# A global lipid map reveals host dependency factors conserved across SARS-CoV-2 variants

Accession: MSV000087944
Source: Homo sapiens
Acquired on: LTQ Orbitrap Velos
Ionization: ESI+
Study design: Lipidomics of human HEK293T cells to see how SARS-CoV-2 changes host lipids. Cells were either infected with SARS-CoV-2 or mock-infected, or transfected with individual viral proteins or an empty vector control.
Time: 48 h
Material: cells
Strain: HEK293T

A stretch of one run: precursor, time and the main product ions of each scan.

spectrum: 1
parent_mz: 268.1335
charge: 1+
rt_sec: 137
mass: [130.9163,131.9476,136.0622,137.0527,142.1556,172.8120,209.2047,210.0807,222.1468,249.1821,268.1300]
i: [4,5,100,3,3,3,5,11,4,4,14]

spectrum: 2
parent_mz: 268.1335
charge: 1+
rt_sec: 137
mass: [59.0587,136.1739,166.0773,168.9510,193.2213,210.1466,218.2099,232.2732,233.1647,240.0685,250.1674,251.1554]
i: [100,20,2,3,2,6,3,3,2,4,41,3]

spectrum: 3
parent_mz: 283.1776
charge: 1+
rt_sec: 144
mass: [133.0863,169.9389,177.1127,178.0567,195.1239,205.0571,208.1015,216.8503,239.1494,280.8940,283.1775]
i: [100,2,19,2,5,2,2,2,5,2,12]

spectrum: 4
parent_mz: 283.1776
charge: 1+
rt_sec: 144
mass: [89.0961,133.1048,177.0664,195.1030,221.1520,237.1440,239.1695,265.1053,265.8742]
i: [56,100,86,21,6,2,14,33,3]

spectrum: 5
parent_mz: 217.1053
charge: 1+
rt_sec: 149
mass: [59.0875,83.1052,87.1174,111.0261,116.0390,125.0412,128.1725,131.0960,135.0903,143.1900,144.9998,155.1332,157.1271,171.1704,173.0648,199.1735]
i: [5,4,3,11,5,5,6,2,4,9,10,90,7,3,100,64]

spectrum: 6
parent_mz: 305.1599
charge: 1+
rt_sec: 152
mass: [109.1241,136.9234,140.9834,174.2211,184.0217,190.0982,193.1730,220.1933,221.0670,237.0648,243.2682,244.1893,259.7365,261.1331,269.2198,273.2065,286.2540,287.1531,288.1815]
i: [4,3,3,6,3,7,3,8,6,4,3,3,4,10,10,8,13,100,17]

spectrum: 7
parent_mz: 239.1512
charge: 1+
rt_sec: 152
mass: [133.0863,151.0965,152.9816,173.1507,177.1121,178.0648,195.1231,239.1482]
i: [100,7,4,3,12,4,4,21]

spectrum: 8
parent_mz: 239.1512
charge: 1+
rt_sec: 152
mass: [133.0476,151.0720,177.1025,195.1404,221.2032]
i: [100,11,39,5,6]

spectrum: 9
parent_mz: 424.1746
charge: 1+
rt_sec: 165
mass: [133.1519,180.0591,208.2322,209.2638,211.0829,229.7647,238.1087,255.0599,265.2023,297.2473,310.3458,313.2444,321.2775,322.3023,326.2586,335.2707,342.4117,348.3695,353.3711,361.4272,362.3857,363.2665,365.2864,366.0256,366.7291,380.1255,382.1392,388.3840,391.3985,392.1974,397.3080,405.3895,406.3444,407.4050,415.3766,416.0178]
i: [16,8,8,9,10,12,25,7,12,26,12,23,8,11,25,14,31,11,38,8,19,18,84,7,8,8,8,16,27,45,20,10,45,20,100,43]

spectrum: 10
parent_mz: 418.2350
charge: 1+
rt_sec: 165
mass: [116.0398,120.1470,126.1396,169.1441,180.1786,209.1347,232.1415,247.0885,250.2081,255.0511,269.1158,288.2761,307.1783,322.1920,324.0493,334.2975,335.9328,337.2282,350.1342,351.2342,357.4438,373.4146,374.4519,375.2538,376.2472,377.2667,382.3882,385.0808,386.2859,388.1870,399.4116,400.2688,401.3069,402.2875,404.1812,409.0065]
i: [100,11,7,19,3,91,12,6,40,11,51,13,20,17,18,18,16,8,5,78,21,20,23,14,24,18,32,81,36,13,10,92,94,6,9,10]

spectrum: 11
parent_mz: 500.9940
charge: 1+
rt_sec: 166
mass: [102.8973,104.9924,128.9539,141.9696,172.9798,186.9961,203.8064,254.9833,265.9323,268.9997,305.1823,316.1428]
i: [5,40,13,5,12,100,6,16,5,39,5,5]

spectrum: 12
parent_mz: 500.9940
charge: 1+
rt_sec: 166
mass: [155.0313,235.2738,241.9543,255.0322,269.0912,309.2309,335.9416,336.9889,351.1161,353.4023,365.0865,367.0280,368.1843,369.0972,418.9196,419.7746,431.4794,432.8365,437.2089,440.1717,443.2010,444.0919,457.2792,458.2070,482.2640,483.2812,486.8748]
i: [3,2,2,3,5,3,2,6,7,3,3,2,2,2,100,4,7,52,6,2,7,3,4,4,9,15,3]

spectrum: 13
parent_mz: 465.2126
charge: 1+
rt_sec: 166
mass: [123.0182,173.0926,186.0700,202.2166,234.1734,235.0862,241.0886,270.3212,280.2003,287.2791,297.1304,298.1835,299.1401,310.2379,319.0353,330.0162,339.2838,347.2357,348.3202,351.2579,365.3323,383.1411,396.8593,404.4827,405.2306,405.9688,407.1815,421.4340,423.3109,429.3730,430.1598,434.2624,447.2925,448.1092,451.0569,456.4440]
i: [11,13,9,17,11,7,10,19,12,19,10,14,14,29,6,29,7,16,6,28,29,49,19,13,94,23,45,26,37,18,13,9,100,18,6,36]

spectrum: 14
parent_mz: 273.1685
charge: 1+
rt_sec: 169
mass: [88.0079,109.1315,125.0472,145.1592,155.0550,157.0107,159.1707,169.0506,181.0147,185.1656,191.0807,197.2054,199.2206,204.9996,212.1873,217.2240,227.2539,231.0753,246.1124,255.1443,256.3008]
i: [15,13,4,19,22,20,18,24,6,27,22,6,30,24,59,15,29,18,24,100,10]

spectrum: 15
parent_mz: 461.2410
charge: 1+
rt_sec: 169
mass: [227.1668,235.2071,275.1861,400.3437,426.3870,443.3816,444.2697]
i: [2,3,18,4,4,12,100]

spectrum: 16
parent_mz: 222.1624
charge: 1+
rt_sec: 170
mass: [94.9311,109.0394,120.9952,195.1498,204.1394,222.1611]
i: [10,9,10,100,17,48]

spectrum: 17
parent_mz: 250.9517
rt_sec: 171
mass: [59.0185,117.1244,123.1043,129.1223,151.0436,163.1857,175.0750,190.9088,233.2158]
i: [66,59,10,100,12,6,74,13,19]

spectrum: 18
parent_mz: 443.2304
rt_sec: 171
mass: [101.0164,105.9052,128.9535,130.1524,135.0811,143.9199,209.1177,210.1250,223.9235,275.1505,326.8513,443.2283]
i: [4,5,10,4,4,4,10,3,4,21,4,100]

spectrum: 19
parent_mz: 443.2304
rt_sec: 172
mass: [116.0440,123.0909,141.1599,181.1812,209.1909,230.2115,235.2159,249.2435,255.1585,257.3051,275.2507,277.2584,293.1245,302.9352,304.3001,309.1690,311.0788,317.1239,325.3419,340.4214,353.3873,355.3964,361.0049,369.0382,383.1678,385.1848,386.4538,399.1362,401.3779,407.2096,408.2947,425.2968,426.2707,427.3949,434.1043,434.8491]
i: [3,4,3,3,13,3,8,4,3,7,100,3,10,8,2,4,3,2,6,4,3,5,22,4,7,8,10,2,14,2,9,49,51,4,3,4]

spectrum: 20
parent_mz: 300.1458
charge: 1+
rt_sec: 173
mass: [84.0589,129.0700,141.0473,171.0269,198.0836,199.2339,204.1291,210.1664,217.0584,229.0870,238.2397,240.2701,242.2058,255.2657,256.1941,258.1428,272.2853,282.2565,283.1855]
i: [5,9,2,2,8,6,6,6,10,7,8,2,2,2,12,4,6,100,74]

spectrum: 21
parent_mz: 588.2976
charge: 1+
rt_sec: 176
mass: [135.0767,193.0932,419.3339,477.2577,478.0391,570.4066]
i: [19,6,14,100,2,4]

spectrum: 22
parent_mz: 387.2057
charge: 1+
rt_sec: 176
mass: [99.0555,115.0276,128.1176,135.0811,253.1293,267.1394,302.1748,317.8575,327.1718,344.1985,370.1777,387.2047]
i: [1,1,1,33,1,7,4,1,36,16,39,100]

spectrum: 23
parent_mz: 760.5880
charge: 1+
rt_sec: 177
mass: [184.1035,218.2356,221.2062,281.1908,282.3269,283.1876,342.3878,370.2523,371.4250,431.2230,592.2327,593.3746,626.3577,638.4514,642.7946,698.3558,700.2957,702.3185,716.4962,733.5930,742.2198,743.5007]
i: [100,2,5,3,2,6,6,2,3,3,4,3,3,2,5,5,8,4,4,6,4,9]

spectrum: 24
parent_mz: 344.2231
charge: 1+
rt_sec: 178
mass: [86.0775,116.1476,135.0843,165.1011,192.2259,201.1868,202.2231,210.1151,228.1313,253.0538,263.0741,267.3335,282.2961,283.3427,300.1861,302.2153,309.1469,315.1819,316.2192,325.7852,327.1068]
i: [3,25,42,3,5,24,20,45,2,6,16,2,100,64,2,5,3,5,2,7,46]

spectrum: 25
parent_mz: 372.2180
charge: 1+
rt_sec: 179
mass: [89.1180,111.1438,118.0837,129.0642,135.1700,147.0711,148.0682,166.0001,167.1000,235.1413,238.1091,240.8658,259.2563,260.2578,262.2029,266.1373,267.2668,270.2409,278.1635,280.3409,287.0337,289.1883,290.3086,292.0919,300.2904,302.1345,310.3103,314.3882,330.0877,335.0648,335.8453,342.2583,353.6659,354.2981,355.2934,356.1517]
i: [5,6,4,13,4,17,3,4,3,8,20,6,18,4,3,3,8,3,10,4,7,8,20,3,16,19,5,13,8,8,4,7,28,100,71,20]

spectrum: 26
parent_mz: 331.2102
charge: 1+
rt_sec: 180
mass: [102.1360,107.0292,123.0005,156.0316,175.0034,177.0367,185.1724,197.2535,215.1561,219.2628,235.2951,237.0973,246.9394,249.1906,253.0129,255.0740,270.3018,270.9244,277.1963,289.2430,295.3285,311.1159,313.2164,314.1729]
i: [2,6,6,2,13,7,12,8,3,12,7,3,13,21,78,18,42,9,3,4,10,10,100,19]

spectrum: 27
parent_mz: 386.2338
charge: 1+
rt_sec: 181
mass: [92.0929,102.0480,135.0900,145.0041,176.9821,178.0767,186.2207,189.0270,212.1178,241.2822,245.2454,246.2216,251.9400,255.2297,266.9142,283.2012,289.2536,301.0413,303.1941,304.0081,305.3100,312.2126,314.2549,316.8377,326.0571,327.2603,328.2476,340.1236,341.9363,344.3178,348.3855,351.3148,368.2656,369.1954,369.9547,381.2298]
i: [9,5,18,5,4,7,7,4,3,5,4,9,5,7,6,3,10,10,6,7,10,28,6,11,15,57,4,6,4,7,3,24,59,100,6,4]

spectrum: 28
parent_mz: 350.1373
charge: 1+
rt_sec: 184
mass: [110.0073,111.1450,112.0231,133.0926,139.0817,149.0770,158.0970,164.1251,171.1394,183.2336,200.0132,205.0461,207.0885,209.2106,215.2462,218.0410,232.2546,248.2119,250.2435,269.0065,272.9377,285.2137,288.2254,304.1842,313.2635,314.3066,314.9267,318.2076,320.1746,322.0893,331.2142,332.2863,333.3086,335.3004]
i: [9,2,5,8,7,12,6,4,53,9,12,2,2,19,22,100,7,10,4,5,6,10,28,9,15,26,2,8,4,5,41,58,14,15]

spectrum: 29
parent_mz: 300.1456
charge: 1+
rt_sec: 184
mass: [128.1630,129.0056,163.1002,178.1967,200.1365,209.1320,229.1901,239.3015,240.1114,241.8052,255.9868,263.8843,268.3284,270.2284,283.3248]
i: [4,9,8,8,7,26,4,21,8,11,16,25,39,20,100]

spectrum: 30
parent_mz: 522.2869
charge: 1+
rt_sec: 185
mass: [97.9609,111.1517,135.0809,163.9918,184.0741,193.1768,265.2769,280.2647,331.2126,335.7959,411.3308,438.0902,522.2867]
i: [2,2,2,2,5,2,2,2,2,2,2,2,100]

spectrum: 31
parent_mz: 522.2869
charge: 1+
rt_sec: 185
mass: [121.0081,184.0882,237.1747,238.1031,264.3238,266.3069,267.1891,269.1191,328.0742,331.2055,335.2111,353.3654,383.0467,400.3540,428.3488,434.3098,437.0763,438.9077,455.4115,462.2341,463.2464,464.2256,480.4885,487.2992,497.0012,502.5736,503.5832,504.3805,505.4382]
i: [3,13,2,3,7,2,2,3,3,6,9,2,4,3,5,3,11,4,4,4,7,11,6,5,3,3,86,100,10]

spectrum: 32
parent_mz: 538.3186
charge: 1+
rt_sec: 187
mass: [117.0804,208.0360,225.0578,239.8827,254.1890,281.2237,282.1480,283.2581,328.3345,362.6544,378.4377,379.2609,394.2981,397.2614,398.0962,403.3929,412.3691,417.4328,419.1538,445.2445,453.2746,456.4010,457.4095,465.3986,475.1664,478.3492,479.3127,484.2190,503.4620,504.4267,505.2977,505.9220,506.5473,510.3639,520.2354,521.2380]
i: [4,3,4,7,3,8,7,16,5,14,8,3,5,4,5,7,6,3,7,4,3,13,4,3,3,18,5,3,5,19,52,5,3,4,38,100]

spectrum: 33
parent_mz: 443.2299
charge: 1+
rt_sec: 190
mass: [140.8633,191.1474,237.1982,259.1266,275.1798,303.1736,304.1330,327.0643,353.2670,356.2510,383.2465,384.2742,385.3430,400.3094,401.1815,409.2292,425.4056,426.2406,427.3060,428.0397,434.2335]
i: [3,3,2,3,6,3,3,2,4,5,28,3,4,3,4,3,20,100,13,2,4]

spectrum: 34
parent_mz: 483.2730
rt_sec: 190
mass: [132.9513,133.0353,133.8218,139.9004,153.0911,209.0272,240.2840,266.1098,273.9894,282.9493,351.8687,364.9897,391.9247,447.2026,448.2112]
i: [16,20,19,18,21,17,17,17,17,21,21,18,26,100,31]

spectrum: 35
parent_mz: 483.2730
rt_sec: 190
mass: [153.0617,191.0721,197.1015,227.1586,249.2148,271.8942,295.1880,313.2575,315.3044,323.2584,325.2821,327.3157,332.2633,362.1838,369.3016,371.4586,379.1293,385.3219,387.4146,401.2397,407.2014,409.1577,415.2665,419.5125,422.9572,424.2251,425.3326,426.3635,429.4352,439.2861,440.1963,447.2374,448.5425,451.2400,465.2551,466.2931]
i: [6,6,8,6,8,4,6,3,4,13,6,6,3,8,3,5,6,4,6,3,3,4,10,8,8,12,77,10,9,17,39,100,6,3,23,27]

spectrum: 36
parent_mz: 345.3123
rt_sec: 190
mass: [104.9924,107.0775,191.8390,254.7852,262.9827,284.2592,323.9977,345.3124]
i: [14,2,2,2,9,100,2,39]

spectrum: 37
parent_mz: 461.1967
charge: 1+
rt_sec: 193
mass: [134.9657,141.0920,227.0483,235.1133,275.1093,378.9509,443.3177,444.2245]
i: [2,6,7,11,100,3,2,12]

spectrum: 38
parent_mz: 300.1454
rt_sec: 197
mass: [128.0060,137.9421,186.1654,193.7957,254.2149,258.1382,265.8891,282.2441,283.2787,300.1458]
i: [1,1,1,1,2,1,1,1,1,100]

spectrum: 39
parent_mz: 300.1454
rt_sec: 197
mass: [111.0939,144.0985,155.0963,160.0854,164.1223,172.0819,215.0363,224.2866,239.1518,240.2403,240.8628,254.2444,255.2686,256.0065,264.1927,268.1902,272.3144,281.0715,282.3169,283.2246]
i: [3,14,15,9,2,8,6,6,2,24,4,95,29,6,4,30,9,4,100,64]

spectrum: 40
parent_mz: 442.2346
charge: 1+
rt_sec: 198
mass: [108.9725,205.1143,250.2596,283.3448,284.2538,292.2224,315.7499,349.2319,353.2437,357.0429,361.1314,367.3368,380.3668,382.1608,384.2795,393.4590,397.3663,406.2430,407.2877,416.3396,424.4616,425.3144,426.3579]
i: [3,4,3,2,4,4,3,3,5,4,7,6,3,4,4,3,2,33,10,3,17,100,3]
